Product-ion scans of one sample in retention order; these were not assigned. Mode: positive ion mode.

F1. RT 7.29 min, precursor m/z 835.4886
123.0030  32, 137.0617  7, 173.0481  78, 174.0536  11, 221.0969  9, 237.0900  18, 239.0674  11, 253.0880  8, 323.1311  11, 327.1307  13, 349.1442  7, 383.1535  7, 389.1722  7, 399.1823  9, 421.2262  7, 715.5355  16, 716.5371  9, 734.5511  12, 735.5444  21, 747.4302  33, 749.4360  10, 835.4867  1000

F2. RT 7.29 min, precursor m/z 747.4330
86.0497  10, 88.0679  54, 123.0041  29, 167.0409  12, 179.0406  12, 193.0559  17, 197.0535  13, 223.0731  18, 255.0957  14, 297.1113  11, 357.1371  11, 367.1649  10, 377.2203  14, 383.1910  24, 385.1411  10, 551.3206  16, 627.4717  26, 628.4796  18, 659.3842  12, 745.4125  11, 745.5928  10, 747.4338  1000

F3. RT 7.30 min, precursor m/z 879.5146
123.0051  16, 179.0401  15, 197.0495  17, 209.0544  29, 215.1037  22, 217.0807  155, 218.0819  26, 221.0951  18, 269.1164  31, 271.0929  20, 369.1704  14, 459.2107  16, 471.2180  13, 483.2159  21, 518.2554  15, 557.2576  13, 778.5706  31, 779.5797  36, 791.4539  47, 792.4703  45, 877.5941  13, 879.5140  1000

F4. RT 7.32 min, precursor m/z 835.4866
123.0039  23, 172.0675  24, 173.0499  145, 179.0759  25, 195.0715  22, 197.0550  12, 209.0501  14, 211.0687  15, 269.1158  11, 283.1007  15, 285.1120  13, 289.0831  12, 323.1243  22, 327.1304  11, 341.1790  12, 415.1799  13, 425.2095  18, 447.1800  13, 747.4326  27, 748.4265  18, 833.3723  13, 835.4872  1000

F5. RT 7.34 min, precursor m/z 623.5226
123.0023  14, 125.9541  22, 195.0734  18, 197.0518  14, 209.0526  15, 251.1072  27, 289.9297  17, 323.1327  20, 331.9397  15, 393.9638  38, 413.9730  25, 415.9659  40, 455.9832  35, 475.9924  48, 477.9847  80, 540.0046  167, 541.0071  18, 558.0115  78, 620.4506  14, 621.3186  19, 621.4229  20, 623.5218  1000

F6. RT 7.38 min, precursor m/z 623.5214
123.0050  28, 163.0428  24, 197.0530  25, 245.9205  25, 271.0990  22, 311.1275  25, 323.1337  25, 331.9360  64, 333.9370  27, 351.9493  37, 393.9633  62, 395.9598  32, 413.9653  28, 415.9616  38, 455.9797  66, 475.9921  57, 477.9857  120, 540.0023  382, 541.0040  51, 558.0131  117, 621.4022  36, 623.5227  1000

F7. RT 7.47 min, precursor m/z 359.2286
87.9776  125, 137.0199  29, 139.0404  19, 153.0204  21, 181.0564  40, 209.0556  30, 316.9163  17, 357.1340  28, 359.2277  1000

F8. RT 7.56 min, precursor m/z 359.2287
87.9780  73, 97.0240  33, 111.0405  29, 122.0588  21, 197.0525  25, 209.0520  26, 359.2290  1000

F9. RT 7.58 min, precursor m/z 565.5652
124.0117  44, 197.0482  57, 237.0867  63, 263.1034  44, 267.0996  42, 279.1425  55, 281.2779  168, 282.2625  891, 283.2665  143, 284.2697  37, 295.1351  46, 299.2892  238, 307.1377  37, 309.3105  172, 310.2942  1000, 311.2998  197, 327.3224  208, 333.1571  40, 335.1686  41, 563.3192  55, 563.3675  70, 565.5720  49

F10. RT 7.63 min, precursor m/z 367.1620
109.0602  235, 121.0241  423, 123.0047  220, 123.0448  238, 137.0237  585, 139.0037  241, 177.0589  223, 179.0378  753, 181.0561  284, 183.0367  226, 209.0501  264, 236.1302  206, 237.0900  1000, 249.0936  209, 291.1010  212, 293.1172  342, 295.1339  296, 305.1526  296, 365.1446  275, 365.1790  635, 365.2144  536, 367.1589  745

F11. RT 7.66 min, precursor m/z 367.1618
121.0245  253, 123.0063  361, 137.0245  503, 177.0612  330, 179.0381  809, 181.0575  611, 186.0934  264, 191.0458  250, 193.0554  458, 195.0745  240, 209.0589  597, 223.0740  403, 235.0691  253, 235.1044  267, 237.0872  1000, 251.1048  240, 255.1029  601, 307.1389  465, 309.1338  396, 365.1826  688, 367.1583  351

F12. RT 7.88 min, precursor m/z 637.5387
123.0038  14, 183.0353  14, 195.0707  11, 197.0519  17, 209.0552  31, 211.0672  18, 221.0901  10, 237.0879  25, 247.0751  10, 249.0893  24, 251.1006  13, 253.0870  13, 283.1013  12, 297.1137  14, 309.1535  10, 311.1317  10, 327.1299  10, 329.1420  30, 363.2726  10, 634.4259  12, 635.4406  13, 637.5381  1000

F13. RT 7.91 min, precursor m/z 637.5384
123.0035  45, 179.0408  31, 193.0557  28, 195.0707  15, 197.0514  25, 211.0697  21, 223.0776  17, 237.0867  15, 249.0910  16, 255.1021  22, 284.2513  18, 293.1205  25, 319.1369  16, 323.1299  27, 329.1460  27, 343.1633  19, 350.1901  17, 369.1868  18, 395.1826  16, 634.3471  22, 635.3438  16, 637.5397  1000

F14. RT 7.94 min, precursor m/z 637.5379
123.0032  64, 124.9821  30, 137.0247  27, 181.0544  41, 197.0523  28, 209.0530  55, 223.0705  40, 237.0857  71, 251.1023  31, 283.2472  26, 291.1417  36, 293.0857  26, 293.1170  36, 295.1369  55, 311.1262  28, 323.1272  52, 329.1413  30, 341.1448  48, 345.1426  43, 365.1744  26, 635.3473  26, 637.5398  1000

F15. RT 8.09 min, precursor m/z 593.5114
118.0853  7, 123.0064  15, 137.0221  6, 166.0639  8, 181.0533  11, 197.0498  7, 209.0560  9, 223.0701  9, 237.0917  10, 251.0723  6, 251.0980  7, 271.0962  8, 279.1387  7, 291.1059  6, 293.1287  5, 310.2946  12, 323.1370  6, 329.1416  7, 351.1654  6, 591.3647  9, 591.4124  8, 593.5107  1000

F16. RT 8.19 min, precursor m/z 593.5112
123.0049  17, 153.0209  13, 177.0579  13, 180.0476  16, 181.0534  13, 195.0758  11, 197.0540  26, 209.0509  29, 223.0703  11, 233.0893  15, 237.0891  18, 253.0881  16, 271.1000  12, 295.1422  18, 329.1434  12, 349.1476  20, 361.2277  11, 590.3079  14, 591.2849  19, 591.3720  13, 591.4259  12, 593.5114  1000

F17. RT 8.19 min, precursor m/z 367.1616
97.0212  204, 121.0258  197, 121.0646  209, 123.0054  254, 137.0219  281, 163.0406  204, 179.0392  337, 181.0564  232, 183.0349  485, 193.0639  219, 195.0730  276, 197.0549  234, 209.0514  594, 221.0885  347, 237.0886  1000, 249.0918  214, 251.0949  214, 277.1264  330, 283.0958  263, 309.1494  207, 365.1510  212, 367.1620  569

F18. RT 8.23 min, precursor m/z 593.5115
122.0614  36, 123.0048  63, 124.0496  34, 193.0599  53, 211.0708  39, 223.0715  34, 249.0874  49, 251.1025  35, 255.1027  33, 267.1011  38, 293.1213  33, 295.1020  28, 309.1558  32, 309.3120  31, 310.2943  48, 323.1302  47, 323.1609  33, 337.1446  32, 349.1912  43, 591.2719  31, 591.3290  35, 593.5115  1000

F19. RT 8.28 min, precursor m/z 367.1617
121.0267  179, 123.0058  306, 123.0445  151, 179.0409  442, 193.0570  366, 195.0685  142, 209.0553  300, 223.0685  200, 235.1082  170, 237.0883  1000, 251.0708  159, 293.1200  181, 307.1357  228, 308.1418  175, 309.1157  173, 309.1517  203, 324.3107  285, 337.1078  172, 365.1458  177, 365.1808  313, 365.2188  213, 367.1643  222

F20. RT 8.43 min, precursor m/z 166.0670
83.0160  220, 106.0214  51, 107.0312  76, 124.0495  1000, 125.0537  128, 148.0534  119

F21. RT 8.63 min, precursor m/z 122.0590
76.9928  54, 79.0078  120, 81.0247  33, 95.0072  66, 96.0018  40, 105.0020  43, 106.0249  321, 107.0326  231, 108.0388  42, 120.0424  151, 122.0591  1000

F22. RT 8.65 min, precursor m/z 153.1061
83.0161  22, 96.0390  59, 98.0445  58, 108.0380  29, 111.0521  35, 125.0696  100, 153.1061  1000

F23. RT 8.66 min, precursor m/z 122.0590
76.9932  38, 79.0072  116, 80.0049  38, 92.0072  44, 94.0234  68, 95.0062  39, 105.0043  131, 106.0247  348, 107.0314  254, 120.0447  165, 122.0589  1000

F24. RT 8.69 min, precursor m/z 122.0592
65.9978  30, 76.9919  56, 79.0084  170, 81.0232  25, 92.0071  22, 93.0240  31, 95.0069  34, 105.0034  38, 106.0251  297, 107.0333  219, 120.0431  158, 122.0584  1000

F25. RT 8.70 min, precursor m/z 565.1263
123.0050  6, 137.0235  6, 309.1505  5, 318.9063  10, 331.9127  7, 422.9438  5, 423.9549  7, 436.9630  57, 437.9688  26, 438.9747  6, 439.9630  5, 450.9866  6, 469.9641  6, 529.8865  5, 563.1078  25, 563.2826  6, 565.1266  1000

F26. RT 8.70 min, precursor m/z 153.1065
96.0389  119, 97.0338  22, 98.0415  41, 111.0526  49, 125.0705  112, 153.1065  1000

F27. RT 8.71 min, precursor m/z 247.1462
71.9966  28, 80.8990  28, 83.0140  48, 107.0200  31, 107.9278  30, 122.0585  30, 124.0497  1000, 125.0527  26, 132.1028  28, 148.0539  215, 165.0827  134, 189.0840  35

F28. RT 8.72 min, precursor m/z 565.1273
257.9723  8, 258.9809  8, 318.9055  6, 422.9495  9, 436.9655  92, 437.9706  39, 438.9738  12, 450.9824  9, 451.9872  5, 469.9603  6, 563.1138  34, 565.1270  1000

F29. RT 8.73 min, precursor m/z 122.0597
76.9924  53, 79.0086  238, 80.0083  37, 82.0276  34, 83.0157  57, 92.0066  35, 95.0073  98, 105.0044  101, 106.0249  374, 107.0328  340, 108.0382  42, 120.0423  89, 122.0595  1000

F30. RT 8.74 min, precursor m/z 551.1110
104.9522  131, 172.9515  93, 179.0412  33, 184.8638  45, 186.9700  135, 214.2260  35, 237.0891  41, 240.9444  39, 254.9618  39, 268.0489  32, 268.9810  30, 293.1217  33, 298.3344  121, 301.0862  34, 309.0776  35, 385.1712  45, 422.9457  39, 436.9657  152, 437.9746  34, 548.6104  335, 549.1017  68, 551.1094  1000

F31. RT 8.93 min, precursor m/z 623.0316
267.9233  50, 269.9175  50, 289.9255  69, 290.9120  40, 291.9198  44, 331.9413  99, 351.9417  66, 352.9303  55, 393.9603  192, 413.9675  155, 415.9650  136, 455.9810  145, 457.9749  78, 475.9880  257, 476.9929  43, 477.9847  335, 540.0030  1000, 541.0063  95, 558.0165  371, 602.0131  39, 623.0314  962

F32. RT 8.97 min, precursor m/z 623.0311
245.9143  38, 289.9262  54, 291.9225  47, 331.9395  90, 333.9337  35, 351.9472  72, 353.9444  42, 393.9594  180, 395.9597  47, 413.9664  100, 415.9637  138, 455.9811  192, 457.9785  57, 475.9866  256, 477.9843  323, 540.0033  781, 541.0083  124, 558.0147  267, 602.0224  42, 623.0319  1000

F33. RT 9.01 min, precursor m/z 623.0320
289.9281  37, 290.9146  37, 331.9410  62, 333.9350  38, 351.9505  70, 353.9423  37, 393.9617  145, 395.9543  49, 413.9662  99, 415.9660  71, 455.9796  146, 457.9763  42, 475.9889  154, 477.9839  259, 540.0028  756, 541.0062  83, 558.0156  278, 623.0320  1000

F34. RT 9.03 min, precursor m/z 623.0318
289.9267  54, 331.9419  89, 351.9478  78, 353.9427  47, 393.9608  178, 413.9689  130, 415.9642  113, 455.9818  147, 457.9783  43, 475.9882  167, 477.9836  336, 478.9829  50, 540.0032  912, 541.0052  83, 558.0142  297, 559.0211  45, 623.0323  1000

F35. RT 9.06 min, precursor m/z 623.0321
287.9312  37, 289.9261  61, 331.9405  86, 351.9480  80, 353.9425  43, 373.9551  49, 393.9609  214, 395.9566  35, 413.9679  119, 415.9642  123, 455.9813  185, 457.9784  49, 475.9883  206, 477.9841  350, 478.9858  51, 540.0032  900, 541.0052  110, 558.0140  307, 623.0328  1000

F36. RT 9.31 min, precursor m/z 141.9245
84.9677  37, 90.9040  59, 98.9819  37, 111.9822  181, 112.9898  1000, 119.9161  29, 121.9295  28, 126.0011  221, 138.9829  35

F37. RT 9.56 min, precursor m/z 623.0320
287.9316  39, 289.9258  58, 290.9099  42, 291.9217  44, 331.9408  95, 351.9477  84, 353.9449  40, 373.9526  41, 393.9618  171, 395.9557  39, 413.9671  126, 415.9651  124, 455.9805  180, 457.9765  57, 475.9884  200, 477.9835  343, 540.0031  868, 541.0070  117, 558.0148  325, 559.0176  38, 623.0320  1000

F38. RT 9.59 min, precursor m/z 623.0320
287.9305  46, 289.9258  49, 291.9217  41, 329.9456  38, 331.9402  103, 351.9471  64, 353.9439  35, 393.9607  178, 413.9683  118, 415.9628  124, 455.9805  172, 457.9757  60, 475.9886  211, 477.9841  342, 540.0036  853, 541.0047  102, 558.0143  308, 623.0324  1000

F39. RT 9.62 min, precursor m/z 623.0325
125.9548  39, 287.9301  43, 289.9265  63, 290.9101  39, 291.9216  41, 331.9410  120, 333.9356  42, 351.9479  78, 353.9446  42, 393.9603  218, 413.9680  140, 415.9636  130, 455.9810  214, 457.9778  57, 475.9871  227, 477.9839  399, 478.9872  41, 540.0029  1000, 541.0055  133, 558.0147  337, 559.0192  43, 623.0319  967

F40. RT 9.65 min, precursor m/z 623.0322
269.9177  37, 289.9254  52, 291.9223  36, 329.9435  37, 331.9400  102, 351.9485  70, 353.9441  41, 373.9526  38, 393.9603  206, 413.9685  138, 415.9658  135, 455.9807  163, 457.9788  47, 475.9871  191, 477.9837  347, 478.9855  37, 540.0036  933, 541.0054  111, 558.0136  314, 623.0320  1000

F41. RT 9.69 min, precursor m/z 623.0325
269.9174  36, 287.9305  37, 289.9264  76, 331.9406  116, 333.9347  42, 351.9470  72, 353.9429  47, 373.9519  41, 393.9616  200, 395.9586  37, 413.9678  133, 415.9632  118, 455.9808  185, 457.9738  53, 475.9876  225, 477.9838  345, 540.0034  948, 541.0058  115, 558.0149  351, 559.0181  36, 623.0322  1000

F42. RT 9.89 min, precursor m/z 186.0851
50.0676  75, 78.9500  98, 82.0195  140, 91.0092  55, 96.9659  136, 100.0339  69, 100.9750  56, 102.9559  183, 116.9342  120, 118.9906  105, 120.9709  317, 130.9678  91, 136.9168  62, 137.0028  141, 138.9836  1000, 140.9803  138, 144.9729  61, 162.0041  122, 162.9872  341, 163.9945  80, 181.0011  453, 186.0845  423

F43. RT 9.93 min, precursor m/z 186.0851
60.9364  75, 72.8895  84, 82.0205  85, 88.9472  55, 96.9659  52, 100.0349  74, 100.9762  70, 102.9575  93, 116.9314  73, 118.9304  129, 118.9864  52, 119.9867  53, 120.9702  395, 130.9695  54, 137.0042  109, 138.9838  1000, 140.9761  66, 144.9779  64, 162.9858  263, 163.9979  97, 181.0007  496, 186.0845  371

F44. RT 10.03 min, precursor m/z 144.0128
70.9465  36, 80.0038  55, 84.9659  39, 85.9735  25, 96.9639  22, 97.9618  22, 98.9846  30, 111.9809  323, 112.9893  1000, 113.9923  58, 114.9862  40, 125.9996  279, 138.9830  29, 144.0127  267

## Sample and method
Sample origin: Pseudo-nitzschia multistriata
Acquired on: impact HD
Study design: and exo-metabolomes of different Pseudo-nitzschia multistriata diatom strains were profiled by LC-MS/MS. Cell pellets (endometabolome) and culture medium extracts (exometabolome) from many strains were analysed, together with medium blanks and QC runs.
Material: culture supernatant (exometabolome)
Extract: methanol; C18 solid phase extraction
Title: Pseudo-nitzschia multistriata
MassIVE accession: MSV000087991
